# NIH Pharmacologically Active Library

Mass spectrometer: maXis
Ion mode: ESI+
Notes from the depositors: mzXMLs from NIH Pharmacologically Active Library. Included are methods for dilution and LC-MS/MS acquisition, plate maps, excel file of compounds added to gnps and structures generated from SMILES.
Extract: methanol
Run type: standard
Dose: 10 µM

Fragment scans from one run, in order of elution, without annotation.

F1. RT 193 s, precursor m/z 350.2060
mz Abundance
99.0479 44
145.0477 59
159.0634 71
164.0554 26
202.1072 100
216.1233 86
217.1222 34
245.1454 21
323.0322 21
324.2197 21

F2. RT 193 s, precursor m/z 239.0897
mz Abundance
92.0643 64
113.9147 100
150.9250 80
173.9251 83
184.9644 78
192.9668 64
198.9485 39
224.1487 44
226.1286 69

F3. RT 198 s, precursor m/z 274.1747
mz Abundance
137.0647 46
142.0777 51
149.9730 59
153.0174 100
162.0914 66
163.0933 47
184.1093 49
185.1247 46
188.0196 48
256.1624 83

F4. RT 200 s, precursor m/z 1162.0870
mz Abundance
156.9403 20
238.8555 18
239.0884 100
241.0595 36
241.1063 23
242.0821 17
385.2801 23
868.1171 24
919.7891 18
944.0009 17

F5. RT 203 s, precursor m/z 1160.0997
mz Abundance
58.9135 11
149.0117 9
199.2546 10
238.7692 10
239.0870 100
240.0916 26
241.0687 15
311.1246 9
688.6938 10
855.1118 10

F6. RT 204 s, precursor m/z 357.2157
mz Abundance
102.0937 100
115.0383 66
128.1028 52
145.0452 39
145.0944 43
159.0670 40
171.0106 41
184.1289 51
202.1052 93
242.1377 49

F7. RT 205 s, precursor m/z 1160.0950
mz Abundance
216.1196 20
227.0783 31
239.0886 100
241.0715 36
465.7285 22
604.1497 22
606.1964 24
659.7081 20
1024.3235 20
1151.8595 21

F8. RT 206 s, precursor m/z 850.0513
mz Abundance
247.0607 14
284.1828 15
314.0946 16
318.9457 15
439.7542 18
563.9631 17
584.7930 16
660.7158 16
700.6066 16
808.0038 100

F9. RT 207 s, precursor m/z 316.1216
mz Abundance
83.0296 61
115.0627 59
135.0796 100
145.0514 45
154.0143 51
163.1390 42
198.0876 55
238.1177 48
258.9028 61
260.0633 44

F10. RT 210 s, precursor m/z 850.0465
mz Abundance
164.0377 36
246.9327 36
319.9456 38
320.9254 38
388.0040 35
557.8452 31
625.2055 35
641.7161 34
808.0060 100
809.0041 64

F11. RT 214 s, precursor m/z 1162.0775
mz Abundance
181.0476 56
213.0524 34
241.0669 100
241.1739 33
242.0722 43
271.0532 49
273.0722 66
325.1927 35
951.8125 32
980.3865 32

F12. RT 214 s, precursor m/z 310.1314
mz Abundance
147.1008 74
158.1166 71
178.0812 72
197.0406 77
222.0526 100
225.0545 81
225.1717 84
228.8181 77
234.0520 97
250.9139 74

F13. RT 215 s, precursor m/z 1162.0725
mz Abundance
239.0927 31
241.0649 100
242.0742 25
271.0577 26
297.2401 29
364.1643 26
417.4921 26
463.9003 26
499.2955 28
623.6819 26

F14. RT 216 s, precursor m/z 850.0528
mz Abundance
173.9907 31
304.9764 31
345.8321 34
363.9215 29
583.9653 29
675.9044 30
676.9604 27
699.8375 28
808.0049 100
808.9926 63

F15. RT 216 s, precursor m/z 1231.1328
mz Abundance
95.9039 7
107.9657 7
123.9404 8
218.7964 8
251.0875 7
286.0176 7
310.1241 100
311.1295 18
312.1298 13
313.1217 8

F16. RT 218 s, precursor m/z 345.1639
mz Abundance
100.1102 13
185.0280 15
210.0884 13
228.0478 100
229.0529 35
230.0594 11
242.0640 14
282.0945 17
283.1018 22
345.1624 29

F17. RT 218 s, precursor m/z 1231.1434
mz Abundance
96.0817 7
195.8752 4
260.9532 4
294.1259 4
310.1252 100
311.1296 21
312.1259 11
313.1328 4
769.9547 4
1229.0200 4

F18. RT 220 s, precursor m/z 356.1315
mz Abundance
159.0829 30
197.0376 31
221.0418 100
222.0431 35
226.1166 25
250.0445 30
274.0611 23
278.0972 54
306.0930 23
308.1091 24

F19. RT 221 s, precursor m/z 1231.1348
mz Abundance
233.0921 2
268.2374 2
310.1249 100
311.1276 28
312.1279 10

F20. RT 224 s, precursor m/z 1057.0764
mz Abundance
133.0286 23
136.0707 44
457.1012 23
497.5807 26
578.4426 27
602.7468 23
705.6203 27
943.9811 100
944.9995 45
946.9927 25

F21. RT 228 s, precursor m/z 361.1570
mz Abundance
185.0270 27
210.0941 19
228.0458 100
229.0526 51
230.0553 14
242.0629 24
282.0942 18
283.1045 25
300.1019 29
331.1370 11

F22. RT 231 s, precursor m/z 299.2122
mz Abundance
178.9828 50
183.1040 42
184.1156 96
185.1220 58
191.9646 42
196.1108 48
198.1277 69
212.1405 100
254.1893 79
258.9029 41

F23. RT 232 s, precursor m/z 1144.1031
mz Abundance
132.9828 19
223.0935 100
224.0892 37
225.1153 22
225.1422 18
226.9586 18
514.1255 21
771.6957 20
888.7988 18
944.0062 38

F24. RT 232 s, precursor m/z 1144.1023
mz Abundance
150.9128 24
222.8245 17
223.0926 100
224.0947 19
579.7884 23
626.6090 18
787.8571 20
827.6547 20
943.9802 40
945.0275 38

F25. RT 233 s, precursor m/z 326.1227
mz Abundance
59.0083 43
82.0838 45
100.1104 58
166.0755 44
209.0824 56
210.0877 65
220.0819 44
221.0484 66
242.0612 100
248.0565 44

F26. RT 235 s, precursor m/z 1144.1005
mz Abundance
128.9511 18
192.0691 16
222.8600 16
223.0958 100
378.8875 18
605.4760 17
887.7949 17
944.0057 16
945.0147 16
1123.4960 16

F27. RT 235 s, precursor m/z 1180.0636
mz Abundance
59.0189 28
158.9612 20
175.0317 19
259.0579 100
260.0547 32
684.9115 26
728.6390 22
784.9877 23
908.5944 19
943.9846 42

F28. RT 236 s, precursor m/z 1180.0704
mz Abundance
57.0569 19
163.0779 18
223.1663 20
257.1123 20
259.0583 100
260.0566 21
903.9454 22
909.5912 18
943.9846 34
1142.0051 19

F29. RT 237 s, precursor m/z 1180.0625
mz Abundance
116.1133 19
128.9513 15
223.0921 19
258.0931 16
259.0544 100
261.0561 15
725.7040 14
943.9982 32
945.0104 24
946.2521 18

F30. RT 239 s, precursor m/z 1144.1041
mz Abundance
54.0575 9
219.0909 11
223.0941 100
224.0871 9
225.1092 14
225.1404 10
419.0352 10
723.2181 9
929.4232 9
943.9949 14

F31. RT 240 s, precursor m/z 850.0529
mz Abundance
251.9335 24
261.2330 22
426.8820 22
431.9302 20
460.8749 22
471.9734 26
522.8493 25
555.6891 23
677.9863 22
808.0061 100

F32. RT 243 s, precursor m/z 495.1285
mz Abundance
225.0522 21
228.9054 24
231.1303 30
246.0885 23
259.0569 100
260.0612 29
268.0254 23
284.7868 21
364.8255 22
450.7993 22

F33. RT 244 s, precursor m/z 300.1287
mz Abundance
114.9132 15
116.1004 18
154.9443 16
180.0829 15
194.0923 20
194.9875 16
200.8535 15
270.1170 18
271.1231 100
300.1275 24

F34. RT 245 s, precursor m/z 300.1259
mz Abundance
194.0798 13
196.0925 12
210.1256 12
222.0883 18
245.1000 12
271.1214 100
271.1727 12
272.1284 33
282.1264 12
300.1256 19

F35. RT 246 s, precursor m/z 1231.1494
mz Abundance
274.0184 20
310.1399 100
315.2280 22
677.0590 21
837.6136 20
872.0617 28
1056.0726 22
1089.5930 23
1096.9747 36
1229.0107 23

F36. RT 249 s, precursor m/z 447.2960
mz Abundance
179.8677 47
198.9202 35
201.0509 41
212.8868 31
283.7935 33
322.0383 40
341.2281 30
359.9757 28
422.0676 45
447.2908 100

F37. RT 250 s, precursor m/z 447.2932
mz Abundance
134.0958 17
137.1367 13
139.9715 16
156.1406 14
164.9794 15
273.2543 14
286.1824 16
323.8731 14
329.0262 14
447.2895 100

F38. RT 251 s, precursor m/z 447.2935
mz Abundance
212.0630 21
216.9632 18
289.9932 17
292.1086 20
355.8716 24
360.9016 19
385.8151 16
445.2891 21
445.3815 22
447.2896 100

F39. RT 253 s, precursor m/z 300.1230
mz Abundance
123.0778 29
142.0706 30
184.1092 40
206.0174 32
211.1223 28
242.8555 28
269.1217 30
271.1221 100
272.1273 40
300.1249 32

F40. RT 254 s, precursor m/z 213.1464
mz Abundance
136.0739 84
157.0750 40
168.0823 45
170.0907 46
171.1003 100
172.1006 45
175.0900 47
184.1156 41
185.1054 54
194.9488 52

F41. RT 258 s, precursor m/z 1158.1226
mz Abundance
92.0300 19
218.9703 14
236.7836 14
237.1091 100
237.1881 18
238.1075 16
310.1460 22
618.6880 15
626.2558 15
856.6434 14

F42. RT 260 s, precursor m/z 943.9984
mz Abundance
107.9678 46
207.1359 56
266.0872 46
301.2066 46
380.4198 52
442.1911 47
668.2993 47
686.3821 45
785.7921 61
944.0032 100

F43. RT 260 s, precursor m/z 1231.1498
mz Abundance
47.0276 14
148.1106 44
281.9962 16
287.1162 12
309.1479 16
310.1409 100
311.1407 35
398.0218 14
686.2674 14
1096.1864 14

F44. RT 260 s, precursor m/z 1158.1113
mz Abundance
98.8817 24
148.1123 25
150.9764 25
237.1066 100
238.1121 23
241.0825 24
578.2515 25
790.2953 27
943.9836 26
967.7962 32

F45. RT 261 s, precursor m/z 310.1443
mz Abundance
91.0522 54
105.0674 36
115.0568 31
116.0532 36
117.0691 79
118.0749 67
145.0285 100
145.1113 32
183.0583 66
184.0588 29

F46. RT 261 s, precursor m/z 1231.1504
mz Abundance
149.1124 16
174.2087 16
310.1404 100
311.1442 37
335.1453 17
667.3115 18
809.7845 18
890.6328 16
912.0723 16
1069.4648 14

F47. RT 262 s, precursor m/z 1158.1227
mz Abundance
106.9589 12
142.0586 9
237.1080 100
238.1155 12
239.1569 9
241.1358 20
595.6873 9
943.9783 17
944.9909 11
945.0352 9

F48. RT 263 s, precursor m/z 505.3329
mz Abundance
184.9834 14
202.1136 15
215.1348 12
226.0807 13
235.9084 12
274.1930 14
309.9391 10
383.0756 12
493.9601 14
505.3304 100

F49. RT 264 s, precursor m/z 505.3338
mz Abundance
202.1051 5
214.9334 6
252.1421 5
281.9927 5
322.8820 6
341.2394 5
372.8682 7
410.8214 5
429.2662 6
505.3318 100

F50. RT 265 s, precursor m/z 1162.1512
mz Abundance
57.0479 7
173.0260 7
216.0613 9
241.1402 100
242.1444 18
245.1125 7
710.8379 7
868.0991 7
943.9907 20
945.0188 12

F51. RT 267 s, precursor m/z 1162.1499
mz Abundance
96.0288 8
138.0755 9
237.1150 9
241.1419 100
242.1419 16
631.6417 10
767.8303 8
867.4193 9
943.9813 19
944.9965 17

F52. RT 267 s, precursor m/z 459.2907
mz Abundance
81.0682 10
134.9987 10
175.0847 11
193.0277 12
195.9867 10
238.1301 10
241.1407 100
241.2052 10
244.1320 11
350.2287 11

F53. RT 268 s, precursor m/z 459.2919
mz Abundance
162.9332 13
210.9777 12
238.1301 15
241.1431 100
241.2948 14
242.1427 22
261.1355 20
311.9855 12
372.2500 15
456.2679 15

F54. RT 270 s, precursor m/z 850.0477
mz Abundance
159.8509 31
245.9389 40
299.9264 30
347.0993 38
518.4306 37
560.7961 30
568.6570 31
675.9927 62
808.0020 100
809.0239 49

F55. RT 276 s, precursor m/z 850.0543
mz Abundance
250.1802 31
295.2364 25
365.2974 28
517.2440 31
579.4532 33
580.8195 26
675.9790 40
807.9982 100
808.0558 26
809.0145 46

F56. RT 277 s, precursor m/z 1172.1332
mz Abundance
156.9577 12
158.0742 12
250.1676 11
251.1251 100
252.1190 18
528.0139 14
798.7328 14
938.4560 13
943.9706 28
944.0147 15

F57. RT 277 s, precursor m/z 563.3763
mz Abundance
98.9826 11
216.1285 10
252.1327 10
276.1642 11
324.9310 10
337.1122 11
345.0444 9
381.9663 12
511.3221 11
563.3769 100

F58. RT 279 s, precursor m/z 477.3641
mz Abundance
105.0327 11
131.0686 10
139.1302 12
174.1221 13
247.1296 12
250.1751 100
251.1217 16
251.1781 38
351.1865 10
368.2898 11

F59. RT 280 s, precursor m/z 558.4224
mz Abundance
162.0731 69
230.9519 79
247.2360 100
328.1284 77
342.8703 69
369.0580 69
375.0160 98
393.7528 69
468.5380 77
469.8701 71

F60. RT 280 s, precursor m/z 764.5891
mz Abundance
229.0563 40
376.8066 39
389.1926 38
408.8473 37
447.2067 43
537.3890 100
538.3912 41
539.4244 37
628.8385 37
676.3862 45
